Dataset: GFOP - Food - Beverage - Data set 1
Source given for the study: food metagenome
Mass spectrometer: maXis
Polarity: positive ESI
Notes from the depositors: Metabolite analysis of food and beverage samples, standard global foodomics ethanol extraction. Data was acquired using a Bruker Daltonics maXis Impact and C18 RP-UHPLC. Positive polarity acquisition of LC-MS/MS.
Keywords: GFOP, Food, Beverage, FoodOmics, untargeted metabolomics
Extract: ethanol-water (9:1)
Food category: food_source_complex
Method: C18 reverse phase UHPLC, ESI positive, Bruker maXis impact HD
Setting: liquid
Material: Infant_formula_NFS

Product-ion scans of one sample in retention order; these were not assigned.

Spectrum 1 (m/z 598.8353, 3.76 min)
183.1483 100
456.2690 68
187.0705 57
211.1424 51
159.0758 42
456.7707 35
312.1918 31
175.1167 18
583.3196 15
272.1331 15
286.1378 14
199.1060 13
184.1516 13
241.1184 13
457.2703 11
300.6760 11
72.0819 10
447.2637 10
503.2962 10
70.0658 10
294.1825 9
171.1124 9
258.1442 9
300.1541 8
181.0977 8
447.7671 8
351.2017 8
402.2453 7

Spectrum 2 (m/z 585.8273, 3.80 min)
173.1275 100
201.1201 28
543.3241 20
368.2274 16
385.2514 10
229.1205 9
202.1270 8
175.1175 8
185.1644 8
174.1285 8
86.0974 7
456.2893 7
269.1221 6
376.1826 6
213.1566 6
159.0744 6
315.1246 6
183.1514 6
271.1749 6
197.1285 5
211.1398 5
287.1298 5
256.0917 4
166.0849 4
384.1650 4

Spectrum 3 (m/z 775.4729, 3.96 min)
433.2443 100
775.4714 80
268.1646 44
169.0961 33
230.1487 30
343.2346 26
434.2457 24
610.3915 18
265.1533 16
546.3276 10
129.1008 9
270.1808 9
325.2216 8
141.1017 8
511.3242 6
269.1677 6
344.2369 6
282.1791 6
537.3350 5
240.1690 5
497.3088 5
611.3948 5
435.2509 4
171.1108 4
336.1890 4
166.0846 3
170.0997 3
381.2463 3

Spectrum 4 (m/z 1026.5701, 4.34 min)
1026.5682 100
358.1603 32
471.2448 14
129.1008 12
229.1161 10
242.1856 7
275.1701 7
388.2557 6
359.1613 5
443.2509 5
258.1427 4
599.3392 4
501.3369 4
257.1599 3
201.1246 3
790.9504 3
472.2490 3
371.2280 3
719.3572 3
372.1758 3
86.0973 2
791.4552 2
614.4199 2
147.1116 2
797.4368 2
389.2572 2
847.9932 2
1023.5223 2

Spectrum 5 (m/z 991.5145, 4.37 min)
991.5149 100
547.2183 71
660.3021 60
747.3342 34
274.1204 33
729.3240 32
345.1508 30
842.4085 29
860.4208 24
632.3083 20
661.3065 20
529.2066 18
548.2212 17
529.2613 16
730.3246 15
458.2256 14
843.4088 14
589.2667 13
203.0843 13
432.1902 13
527.2596 12
642.2924 11
387.1875 11
748.3400 11
861.4207 10
316.1505 10
385.1790 10
456.2222 7

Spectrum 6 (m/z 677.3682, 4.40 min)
282.1802 100
268.1651 97
169.0966 79
677.3698 74
211.1435 58
381.2492 56
353.2534 40
564.2838 36
297.1258 27
415.2328 25
247.1428 19
183.1486 18
382.2519 15
528.3179 15
141.1013 14
283.1844 13
387.2395 13
269.1687 13
565.2890 12
120.0795 12
240.1686 11
354.2563 11
219.1483 10
500.3233 10
170.0999 7
416.2347 7
396.1941 7
529.3212 6

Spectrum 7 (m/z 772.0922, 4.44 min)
235.1432 100
136.0750 80
263.1377 74
129.1012 36
358.1611 25
229.1178 20
236.1461 19
259.0923 15
275.1703 13
264.1422 13
627.8519 12
362.2073 12
388.2554 12
258.1435 12
242.1844 12
201.1227 9
86.0964 9
471.2446 8
501.3386 8
257.1609 8
137.0783 8
399.1520 7
628.3543 7
372.1765 6
243.1333 6
199.1064 6
641.2819 6
614.4221 6

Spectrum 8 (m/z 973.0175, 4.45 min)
263.1380 100
973.0144 67
235.1433 58
850.4268 54
850.9260 53
245.1844 49
362.2074 34
729.3627 31
906.9689 29
907.4719 28
733.3766 27
620.2932 27
851.4290 22
243.1317 21
136.0747 21
729.8616 20
86.0963 20
491.2494 20
358.1606 19
264.1398 16
786.4056 16
861.4723 16
374.2281 14
641.2780 14
907.9692 14
785.9069 13
215.1384 13
885.4567 12

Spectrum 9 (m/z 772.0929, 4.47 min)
235.1432 100
136.0746 82
263.1375 62
129.1018 41
229.1160 21
358.1599 19
259.0908 16
258.1451 15
236.1474 15
201.1226 15
388.2540 14
242.1858 12
275.1706 12
627.8499 9
362.2074 8
199.1058 8
137.0772 8
173.1285 8
72.0825 8
628.3524 8
86.0969 8
147.1129 7
257.1635 7
399.1529 6
215.1385 6
501.3431 6
243.1314 6
231.0962 6

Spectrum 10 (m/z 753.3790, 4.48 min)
147.0747 100
272.1583 74
201.1230 63
173.1278 61
130.0480 49
218.1123 35
474.2396 25
86.0978 20
403.1999 19
747.3313 18
446.2268 17
333.1406 17
456.2192 17
201.0871 16
545.2789 15
476.1779 15
385.1808 15
429.2306 14
300.1579 13
203.0820 12
447.2256 12
527.2594 12
316.1593 11
159.0801 11
229.1189 11
430.2308 10
274.1187 10
315.1332 10

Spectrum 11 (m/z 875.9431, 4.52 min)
230.1130 100
200.1017 24
594.3268 20
860.4216 12
231.1172 11
428.2182 10
861.4302 9
875.9366 8
838.4508 8
595.3274 8
365.2149 7
213.0847 7
728.3898 7
429.2114 7
337.2224 7
283.1422 6
616.3077 6
185.1629 6
430.2211 6
609.3397 6
516.2381 6
183.0759 6
301.1513 5
323.1695 5
512.2531 5
761.3920 5
412.1933 5
300.1949 5

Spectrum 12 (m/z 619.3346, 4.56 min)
540.0055 100
477.9886 40
558.0167 35
393.9698 23
475.9937 21
455.9872 17
413.9752 14
415.9724 13
331.9520 9
541.0076 8
351.9591 6
457.9816 6
289.9420 5
219.1479 5
120.0799 5
353.9550 4
311.9469 4
287.9450 3
395.9635 3
125.9907 3
291.9371 3
269.9367 3
227.1027 3
333.9492 3
373.9620 3
478.9859 2
349.9608 2
290.9280 2

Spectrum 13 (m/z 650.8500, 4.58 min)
230.1126 100
201.1230 37
337.2237 32
300.1911 32
173.1277 21
365.2167 19
183.1499 13
231.1174 12
594.3232 10
252.1335 10
213.0863 9
155.0818 9
245.1272 8
136.0748 7
609.3395 7
399.1985 6
133.0604 6
202.1261 6
301.1925 6
217.1312 6
70.0661 5
581.3458 5
366.2223 4
463.2641 4
610.3428 4
261.1201 4
240.1692 4
338.2281 4

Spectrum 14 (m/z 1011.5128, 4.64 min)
231.0966 100
233.1489 93
344.1819 48
173.0926 30
369.1772 25
304.1849 25
655.3646 25
500.2376 24
171.1106 22
199.1071 21
203.1020 21
426.2347 19
599.3005 19
984.5037 18
429.1968 17
132.1016 16
983.5399 16
728.3452 16
870.4654 16
345.1812 16
769.4064 15
542.2856 14
250.1149 14
640.3624 14
286.1748 14
268.1259 13
637.3542 13
622.3575 13

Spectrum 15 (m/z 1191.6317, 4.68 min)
1191.6312 100
860.4193 62
747.3355 57
545.2733 37
1042.5256 34
474.2363 31
947.4529 27
861.4235 26
929.4401 21
272.1595 21
748.3375 18
632.3074 17
1043.5287 17
729.3268 17
842.4108 16
527.2609 15
403.1994 15
1060.5393 15
456.2235 14
948.4540 11
546.2770 10
930.4454 9
862.4247 9
832.4267 9
647.3610 8
517.2769 8
414.2341 8
718.3996 8

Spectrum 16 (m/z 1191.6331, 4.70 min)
1191.6333 100
860.4193 87
747.3394 71
474.2384 44
545.2756 43
861.4271 40
947.4432 36
842.4071 30
1060.5405 30
272.1615 27
1042.5326 27
729.3272 24
403.2038 24
527.2704 22
930.4467 20
748.3361 19
456.2337 18
929.4332 18
1043.5231 16
948.4509 16
1061.5345 16
632.3113 15
718.3987 14
385.1833 14
345.1503 13
1044.5325 13
476.1842 12
587.3082 11

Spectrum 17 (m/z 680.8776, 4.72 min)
229.1541 100
230.1547 15
217.0821 14
110.0703 12
70.0664 7
672.3226 6
189.0839 6
171.0757 6
86.0984 6
494.2363 5
183.1520 5
251.1484 4
316.1514 4
655.2917 4
201.1205 4
272.1598 4
211.1428 4
223.1572 4
565.3159 4
365.2041 4
445.1964 3
461.7315 3
441.3001 3
376.2033 3
173.1262 3
231.1616 3
439.2902 3
478.2750 3

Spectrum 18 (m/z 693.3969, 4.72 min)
282.1793 100
268.1650 83
169.0961 69
693.3958 64
381.2506 63
211.1434 48
353.2555 44
580.3155 24
183.1467 19
387.2383 18
500.3226 18
247.1395 16
382.2487 16
415.2326 16
269.1647 16
120.0804 13
313.1576 12
283.1845 12
581.3184 11
528.3214 10
416.2388 10
354.2553 10
141.1000 9
212.1425 8
219.1474 8
240.1704 8
173.1245 7
318.1843 7

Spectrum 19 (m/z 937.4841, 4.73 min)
229.1539 100
272.1601 12
230.1574 12
860.4227 6
201.1242 6
545.2733 6
300.1920 5
169.0957 5
474.2350 4
101.0708 4
173.1286 4
198.0897 3
446.2451 3
527.2704 3
629.3120 3
429.2166 3
747.3436 3
274.1148 3
629.3428 3
385.1743 3
403.2038 3
530.2469 3
86.0939 3
814.4064 3
815.4254 3
216.0975 2
455.1852 2
458.2236 2

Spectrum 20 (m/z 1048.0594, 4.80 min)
247.1098 100
868.4633 18
719.8627 17
925.0098 16
775.9069 14
867.9631 13
924.5029 12
719.3567 12
776.4025 12
248.1168 11
832.4450 11
1048.0488 9
360.1964 9
868.9636 8
832.9445 8
129.1011 8
818.4271 6
86.0967 6
229.1169 6
720.3629 6
925.5044 5
811.4180 5
776.9015 5
358.1621 5
471.2464 4
833.4525 4
599.3450 4
654.8380 4

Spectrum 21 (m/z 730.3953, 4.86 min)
546.2751 100
229.0989 82
318.1810 70
301.1547 48
201.1057 45
547.2820 36
415.1778 36
282.1824 33
159.0915 31
387.1864 14
416.1828 13
486.2176 13
318.1352 12
185.1269 12
319.1847 11
413.2184 11
599.3067 10
290.1320 9
548.2805 9
302.1553 9
571.3054 8
157.1345 8
337.2216 8
230.1026 7
449.2278 7
153.1010 7
283.1814 7
132.0747 6

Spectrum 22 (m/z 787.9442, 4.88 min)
229.1538 100
187.1439 67
215.1375 30
230.1568 16
183.1499 11
211.1410 9
188.1461 8
411.2594 8
431.2141 8
787.9421 6
316.1855 6
251.1493 6
298.1759 5
393.2514 5
110.0712 5
217.0823 5
316.1504 5
439.2924 4
247.1101 4
524.3420 4
607.3199 4
324.2272 4
461.2892 4
506.3340 4
494.2396 4
70.0662 4
496.3457 4
689.4325 3

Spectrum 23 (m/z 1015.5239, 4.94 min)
231.0970 100
233.1487 100
344.1816 65
304.1853 32
369.1751 31
199.1066 29
173.0908 29
984.5072 28
441.2310 26
203.1020 25
655.3665 25
512.2665 23
542.2818 22
983.5466 21
698.3502 20
611.3404 19
268.1284 19
250.1185 18
426.2336 18
171.1127 18
985.5062 17
312.1895 17
181.0953 17
870.4570 17
294.1802 17
387.1882 16
769.4086 16
639.8136 16

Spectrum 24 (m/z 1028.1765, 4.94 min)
231.0965 100
344.1801 38
233.1484 28
203.1012 18
1028.1743 17
914.1251 17
913.7799 14
304.1835 13
232.0989 12
173.0905 10
199.1062 10
913.4495 9
915.7958 8
312.1901 7
294.1821 7
655.3622 7
907.7770 6
426.2359 6
441.2362 6
914.4496 6
524.2684 6
509.2650 6
542.2828 5
215.1359 5
345.1846 5
171.1123 5
234.1511 5
637.3622 5

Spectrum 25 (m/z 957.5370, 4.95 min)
593.3206 100
653.3622 69
593.8216 66
594.3234 36
453.2452 33
340.1631 30
654.3680 28
296.1951 23
638.3510 21
478.2313 18
226.1178 18
603.3162 17
636.3458 17
197.1264 16
583.3243 15
540.2778 15
545.7963 14
933.5417 14
635.3476 13
834.4746 13
395.2647 12
620.3405 12
169.1343 12
425.2494 11
537.3060 11
626.3591 10
625.3622 10
639.3558 9

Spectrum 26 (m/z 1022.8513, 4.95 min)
231.0960 100
344.1802 47
233.1483 39
203.1033 24
173.0916 16
304.1878 14
655.3646 14
199.1077 12
171.1129 11
232.0991 11
527.2848 10
913.7773 10
542.2779 9
870.4423 8
294.1806 8
441.2360 8
286.1802 7
637.3569 7
345.1869 7
676.8541 7
984.5045 7
312.1886 7
913.4573 7
640.3647 7
132.1026 6
985.5093 6
426.2287 6
509.2740 6

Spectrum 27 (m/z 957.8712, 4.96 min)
593.3201 100
653.3636 79
593.8206 60
340.1610 44
453.2439 40
296.1959 35
583.3248 31
638.3480 29
654.3685 22
197.1286 20
226.1173 20
635.3470 20
594.3242 19
603.3153 18
933.5376 17
425.2490 15
834.4687 15
475.2213 14
620.3371 14
537.3011 14
545.8013 14
594.8256 13
173.1266 13
455.2751 13
454.2502 12
169.1330 12
636.3463 12
395.2641 12

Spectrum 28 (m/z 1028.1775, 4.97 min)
231.0969 100
203.1040 22
233.1480 21
344.1789 21
913.7895 12
199.1061 11
914.1161 11
232.0980 10
173.0911 9
304.1889 8
86.0944 8
914.4406 8
312.1902 7
915.7958 7
655.3680 7
181.0955 6
542.2820 6
132.1004 6
951.1260 6
294.1801 6
216.1004 5
836.3883 5
916.1188 5
914.7859 5
1028.1898 5
527.2802 5
1014.4680 5
913.4508 5

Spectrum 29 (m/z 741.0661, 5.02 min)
229.1541 100
231.0978 24
203.1022 17
285.1193 15
230.1556 14
303.1288 9
216.1010 9
318.1282 8
201.1234 8
229.1162 8
215.1377 7
515.2149 7
70.0653 6
517.2641 6
183.1465 6
335.1611 5
365.2090 5
300.1212 5
204.1085 5
708.3352 5
110.0698 4
251.1471 4
395.1870 4
672.3193 4
628.2936 4
533.2175 4
631.3188 4
223.1516 4

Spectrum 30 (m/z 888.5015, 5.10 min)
229.1530 100
302.1712 33
201.1212 29
284.1601 27
173.1264 26
397.2437 12
215.1402 11
187.1416 10
439.2885 9
86.0963 8
415.2570 8
230.1583 8
516.3058 7
821.4191 6
413.2032 6
498.2950 6
202.1213 6
879.4893 5
888.5048 5
285.1598 5
689.4355 5
316.1818 5
631.3220 5
607.3148 4
217.0792 4
431.2088 4
398.2486 4
183.1476 4

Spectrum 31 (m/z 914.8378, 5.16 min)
475.2217 100
583.3248 94
653.3612 87
227.1016 61
453.2453 56
326.1697 50
340.1611 40
584.3273 37
654.3630 32
455.2646 31
638.3509 30
199.1064 26
342.1808 26
249.1256 24
635.3497 24
476.2263 23
226.1181 21
908.4900 19
809.4203 18
296.1961 18
150.0569 16
834.4768 15
537.3022 15
636.3480 15
197.1278 14
454.2476 14
425.2499 14
545.7983 13

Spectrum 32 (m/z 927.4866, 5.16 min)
340.1602 100
860.7816 88
453.2450 76
860.4464 71
226.1181 70
861.1144 69
475.2207 42
653.3640 42
425.2501 40
861.4492 39
173.1271 34
227.1021 26
454.2452 23
540.2760 21
326.1689 20
341.1650 19
861.7877 19
654.3681 15
198.1212 14
476.2247 14
862.4556 14
635.3533 13
636.3481 11
115.0850 11
201.1221 10
436.2232 10
199.1086 10
70.0652 9

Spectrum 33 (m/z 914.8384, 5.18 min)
583.3245 100
475.2216 93
653.3616 82
227.1019 76
453.2453 56
326.1698 51
340.1606 50
584.3273 38
638.3506 37
455.2640 36
654.3660 30
342.1808 28
249.1259 27
226.1176 25
199.1065 24
476.2246 23
296.1968 22
635.3510 21
908.4916 20
809.4197 18
472.2916 16
425.2517 16
636.3422 16
454.2455 15
537.3011 15
540.2765 15
555.3302 14
197.1286 14

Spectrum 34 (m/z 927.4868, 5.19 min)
340.1604 100
453.2441 76
860.7814 69
226.1176 68
861.1149 65
860.4481 50
475.2212 50
861.4493 38
173.1273 34
653.3623 33
425.2495 31
227.1026 30
341.1650 19
326.1702 19
454.2452 18
540.2769 18
636.3350 17
198.1239 17
861.7845 17
201.1230 14
654.3653 14
862.4550 12
635.3477 11
583.3278 10
476.2231 10
862.1171 10
298.1745 10
115.0867 9

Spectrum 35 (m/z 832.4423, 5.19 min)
409.2079 100
508.2760 85
583.3238 65
381.2133 42
607.3463 32
509.2800 30
475.2214 30
310.1385 29
169.1329 28
410.2093 28
480.2813 25
584.3233 22
227.1004 22
455.2642 19
326.1688 19
809.4200 15
342.1798 14
382.2151 12
249.1237 11
292.1273 10
608.3458 10
296.1943 9
555.3275 9
472.2879 9
481.2865 8
456.2646 8
268.2005 8
197.1287 8

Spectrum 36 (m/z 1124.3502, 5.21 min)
475.2215 100
583.3242 85
227.1015 53
638.3509 42
326.1714 42
584.3246 32
455.2632 29
1057.5396 26
342.1798 21
296.1947 21
476.2248 19
1058.5504 18
249.1261 17
1032.6123 16
908.4870 15
395.2659 14
728.3936 14
197.1277 14
340.1617 14
537.3080 14
409.2424 13
199.1064 12
891.4689 12
169.1323 11
472.2911 11
308.1977 11
629.3287 10
620.3429 10

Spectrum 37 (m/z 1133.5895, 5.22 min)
475.2209 100
200.1024 52
227.1030 43
728.3956 41
230.1121 37
629.3205 34
583.3291 33
412.2167 27
326.1719 26
516.2390 26
301.1516 25
429.2090 25
340.1598 25
476.2282 24
1057.5356 24
729.3956 23
638.3492 23
1080.5280 22
710.3810 22
584.3262 21
1056.5634 19
1079.5082 19
611.3140 19
299.1362 18
249.1242 18
593.3022 17
711.3771 17
453.2456 17

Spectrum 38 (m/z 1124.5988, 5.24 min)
475.2222 100
583.3238 86
227.1019 67
326.1703 45
638.3505 38
1057.5425 35
584.3257 33
455.2646 32
1058.5402 23
249.1260 23
342.1795 22
476.2218 21
197.1276 21
296.1954 21
728.3959 18
308.1966 18
537.3013 17
409.2453 17
200.1020 17
199.1084 15
427.2700 13
230.1125 13
809.4214 13
908.4828 13
472.2915 12
1032.6062 12
555.3317 12
639.3532 12

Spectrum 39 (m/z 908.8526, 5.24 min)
457.2662 100
583.3218 78
227.1007 70
653.3632 64
453.2450 47
340.1599 46
638.3521 44
326.1717 40
584.3282 34
654.3652 34
455.2617 28
342.1792 23
635.3506 22
226.1175 22
636.3441 19
296.1961 19
458.2696 18
537.2991 17
540.2806 16
472.2920 15
199.1054 15
809.4202 14
298.1726 13
425.2535 13
197.1276 13
231.1711 13
245.1274 13
327.1790 12

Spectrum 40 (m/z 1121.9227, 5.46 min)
385.2554 100
857.4440 56
456.2923 41
802.4296 40
543.3257 37
802.9295 37
970.5306 35
159.0932 30
701.3607 28
858.4492 27
671.3842 24
971.5269 24
903.9674 21
742.4286 19
386.2603 18
754.4380 18
286.1379 17
903.4676 16
86.0971 16
710.3755 16
938.9823 16
758.9037 16
227.1028 15
983.5479 15
399.2227 14
868.4548 14
655.3713 14
757.9092 14

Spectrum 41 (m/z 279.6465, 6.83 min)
184.0727 100
104.1089 53
124.9978 34
136.9300 31
112.9904 31
198.9675 24
180.9581 23
216.9768 22
154.9396 21
131.0012 21
162.9448 19
139.0284 18
210.9651 17
228.9777 16
86.0960 14
149.0134 13
172.9519 11
190.9620 10
118.9199 10
258.0410 7
148.0357 7
192.9592 6
95.0844 6
240.0310 6
166.0604 5
67.0552 5
185.0711 5
81.0705 5

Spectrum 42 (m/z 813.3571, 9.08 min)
184.0728 100
813.3472 17
151.0027 8
185.0755 6
579.3145 5
477.2854 4
257.0291 3
459.2782 3
519.2861 3

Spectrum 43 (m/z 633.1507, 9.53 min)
633.1492 100
357.0678 15
223.0632 9
356.0719 8
355.0679 8
301.0566 6
287.0074 6
225.0568 5
299.0616 4
373.0992 4
224.0623 3
285.0074 3
300.0605 3
358.0645 3
361.0243 3
286.0092 2
371.1014 2
359.0241 2
431.0872 2
362.0276 2
227.0434 2
283.0478 2
73.0462 2
359.0619 2
281.0503 1
360.0323 1
433.3297 1
226.0521 1

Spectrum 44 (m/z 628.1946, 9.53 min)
355.0700 100
223.0639 68
299.0605 47
285.0090 40
356.0704 37
225.0414 24
359.0257 20
371.0990 17
357.0660 17
300.0631 14
281.0497 13
224.0639 13
286.0097 11
266.9967 9
341.0178 9
301.0556 9
360.0299 9
429.0875 8
373.0840 8
361.0270 6
372.0970 6
297.0851 6
287.0059 5
73.0478 5
625.0329 5
226.0406 5
167.0539 4
149.0433 4

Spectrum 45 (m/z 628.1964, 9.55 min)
355.0694 100
223.0630 48
299.0601 47
359.0282 29
356.0706 27
285.0080 25
300.0616 16
357.0680 15
371.1008 15
286.0069 14
225.0578 11
225.0416 11
281.0473 10
167.0508 10
360.0284 9
224.0624 9
301.0570 9
91.0571 9
373.0901 8
297.0857 7
625.0346 7
341.0152 7
266.9975 6
287.0033 6
429.0859 6
73.0477 5
372.0937 5
268.9969 5

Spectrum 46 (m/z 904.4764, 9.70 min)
305.9796 100
904.4789 55
603.5339 29
306.9816 20
604.5371 15
738.5206 8
599.5056 6
902.4789 5
307.9779 5
625.5108 4
600.5131 3
284.9948 3
265.2488 3
626.2473 3
605.5457 3
601.5236 3

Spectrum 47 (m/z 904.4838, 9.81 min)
305.9808 100
904.4767 57
603.5362 46
306.9819 19
604.5325 16
597.4832 12
303.9804 7
307.9832 6
599.4976 6
598.4855 6
601.5187 5
738.5101 5
284.9955 4
104.1062 4
184.0680 4
502.3236 4
761.4834 4
902.4875 4
289.9811 3
786.5135 3
822.5638 3
188.0928 3

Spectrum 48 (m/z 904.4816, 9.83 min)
305.9792 100
603.5356 55
904.4784 49
306.9813 22
604.5428 15
307.9835 7
601.5176 7
597.4896 6
625.5114 5
303.9810 5
602.5317 4
600.5124 4
220.0351 4
738.5135 4
599.5189 4
246.9080 4
104.1076 4
786.5114 4
902.4843 3
289.9806 3
598.4899 3
739.5163 3

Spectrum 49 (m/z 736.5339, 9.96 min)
736.5333 100
184.0724 28
601.5232 5
597.4869 4
575.5059 2
734.5760 2
306.2777 2
695.4718 2
164.0053 2
599.5065 2
185.0801 1
576.5073 1
598.4925 1

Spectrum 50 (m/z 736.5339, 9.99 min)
736.5345 100
184.0723 27
601.5225 5
306.2784 4
734.5610 3
164.0068 2
263.2340 2
597.4824 2
599.5002 2
185.0741 2
575.4976 2
125.0012 1
695.4556 1
482.3127 1

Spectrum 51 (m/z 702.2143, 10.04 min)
355.0687 100
184.0724 63
299.0596 53
359.0273 44
285.0079 34
223.0641 33
356.0683 29
225.0429 21
371.0997 21
429.0878 20
357.0658 17
300.0572 14
149.0430 12
224.0630 11
341.0202 11
281.0489 11
297.0807 11
167.0573 10
563.4982 9
373.0833 8
360.0293 8
301.0621 7
372.1033 7
430.0847 6
266.9969 6
431.0830 6
358.0690 5
286.0107 5
